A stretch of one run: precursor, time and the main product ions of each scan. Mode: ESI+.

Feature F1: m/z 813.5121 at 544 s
[218.164:7, 244.092:7, 255.117:6, 259.168:23, 260.171:7, 313.274:16, 809.553:9, 810.554:10, 811.490:6, 811.554:4, 813.510:100]

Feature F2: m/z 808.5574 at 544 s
[133.085:6, 175.110:6, 203.103:7, 209.075:4, 217.158:8, 259.170:100, 260.171:16, 303.195:16, 497.311:9, 805.512:8, 806.509:4, 808.556:44]

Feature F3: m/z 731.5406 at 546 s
[156.138:7, 200.165:100, 201.168:18, 714.515:8, 715.517:9, 729.547:23, 731.541:23]

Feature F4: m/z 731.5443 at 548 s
[144.103:7, 156.139:7, 200.165:100, 201.170:11, 259.170:4, 525.328:3, 714.516:9, 715.522:3, 716.512:7, 717.527:3, 729.472:4, 729.548:41, 731.546:28]

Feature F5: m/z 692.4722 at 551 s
[200.165:5, 201.167:4, 423.769:1, 486.682:1, 672.489:2, 689.525:1, 692.472:100]

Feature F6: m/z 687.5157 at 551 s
[156.138:8, 200.165:100, 201.169:17, 277.212:4, 670.487:21, 671.492:8, 687.516:22]

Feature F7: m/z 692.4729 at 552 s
[145.101:1, 200.164:6, 201.167:4, 202.168:1, 227.129:1, 326.195:1, 343.195:1, 385.233:1, 519.333:1, 672.496:1, 688.525:1, 689.532:2, 692.473:100]

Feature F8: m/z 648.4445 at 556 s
[163.078:1, 183.095:1, 200.166:5, 201.167:4, 202.174:1, 222.148:2, 241.131:1, 282.166:1, 299.172:1, 301.220:1, 329.178:1, 370.224:1, 475.302:1, 536.318:2, 628.470:1, 645.508:1, 648.445:100]

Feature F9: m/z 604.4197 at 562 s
[184.890:7, 602.428:5, 604.418:100]

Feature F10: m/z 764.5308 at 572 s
[129.058:4, 233.154:100, 234.157:16, 277.181:22, 278.181:4, 764.529:48]

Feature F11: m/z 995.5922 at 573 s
[129.055:4, 183.101:3, 995.591:100]

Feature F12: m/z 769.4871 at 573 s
[196.973:5, 233.155:18, 234.153:12, 313.279:6, 765.530:6, 766.550:5, 767.458:10, 769.484:100]

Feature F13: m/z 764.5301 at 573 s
[233.153:100, 234.159:10, 277.182:15, 313.272:8, 347.223:5, 764.528:43]

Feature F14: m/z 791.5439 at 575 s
[216.141:100, 217.145:25, 218.137:5, 789.506:11, 791.538:19]

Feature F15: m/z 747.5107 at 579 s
[121.100:3, 160.077:6, 173.136:7, 216.142:100, 217.144:22, 233.190:5, 257.190:7, 313.273:15, 563.343:4, 570.457:4, 585.450:4, 587.465:20, 588.472:5, 745.529:4, 747.510:15]

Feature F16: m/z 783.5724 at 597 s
[159.116:3, 189.013:4, 281.166:4, 301.141:3, 313.275:12, 393.298:100, 394.300:24, 395.302:9, 413.266:52, 414.269:12, 585.455:3, 603.460:3, 781.469:9]

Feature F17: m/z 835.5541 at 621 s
[214.144:4, 563.355:4, 833.548:9, 835.552:100]

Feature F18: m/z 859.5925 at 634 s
[307.262:8, 324.261:15, 325.258:9, 421.329:5, 855.649:13, 856.636:6, 859.592:100]

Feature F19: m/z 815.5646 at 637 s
[307.266:7, 324.261:6, 327.247:8, 361.250:6, 421.328:18, 422.329:11, 811.553:10, 811.603:5, 815.565:100]

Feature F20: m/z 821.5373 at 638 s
[313.271:7, 421.330:42, 422.333:11, 498.314:5, 789.524:6, 817.577:4, 821.538:100]

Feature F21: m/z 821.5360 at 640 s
[413.237:5, 421.328:38, 422.333:20, 817.581:8, 818.583:5, 819.636:5, 821.536:100]

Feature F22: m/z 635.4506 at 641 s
[173.152:5, 509.313:7, 632.476:5, 633.505:5, 635.451:100]

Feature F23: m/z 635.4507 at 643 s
[115.108:3, 184.885:5, 214.156:3, 268.110:5, 509.315:6, 635.451:100]

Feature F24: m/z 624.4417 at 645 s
[495.290:7, 621.432:100, 622.435:74, 624.442:3]

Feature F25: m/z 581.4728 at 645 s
[124.091:9, 273.138:10, 401.280:15, 541.435:15, 542.440:14, 579.346:10, 581.472:100]

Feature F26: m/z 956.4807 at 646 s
[549.286:5, 920.506:11, 921.510:5, 956.483:100]

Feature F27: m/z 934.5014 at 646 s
[129.053:5, 196.132:12, 210.149:31, 211.152:12, 362.199:62, 363.200:10, 364.196:51, 365.204:9, 390.194:56, 391.198:16, 392.191:58, 393.191:11, 477.316:7, 490.245:56, 490.316:6, 491.249:20, 492.243:43, 493.245:12, 603.329:42, 604.333:19, 605.327:27, 606.332:13, 730.431:100, 730.540:7, 731.434:54, 732.427:53, 733.427:29, 734.424:8, 934.505:7]

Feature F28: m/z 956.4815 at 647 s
[549.279:11, 567.302:3, 920.503:9, 921.504:5, 924.490:3, 956.482:100]

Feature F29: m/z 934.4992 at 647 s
[149.094:4, 186.147:5, 196.132:8, 210.148:29, 214.144:7, 362.199:82, 363.204:12, 364.196:26, 365.193:4, 366.198:13, 390.195:83, 390.246:6, 391.197:14, 392.193:48, 393.194:8, 394.191:4, 490.246:63, 491.249:15, 492.243:44, 493.242:8, 494.242:5, 603.329:36, 604.330:19, 605.327:27, 606.329:10, 607.330:4, 730.427:100, 731.432:59, 732.425:67, 733.427:28, 734.421:10, 931.578:4, 934.494:10]

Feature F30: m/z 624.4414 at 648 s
[495.288:6, 496.291:3, 621.431:100, 622.434:69, 624.437:4]

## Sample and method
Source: Cyanobacteria
Acquired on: maXis
Data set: Cyanobacteria Plate 32 33 34
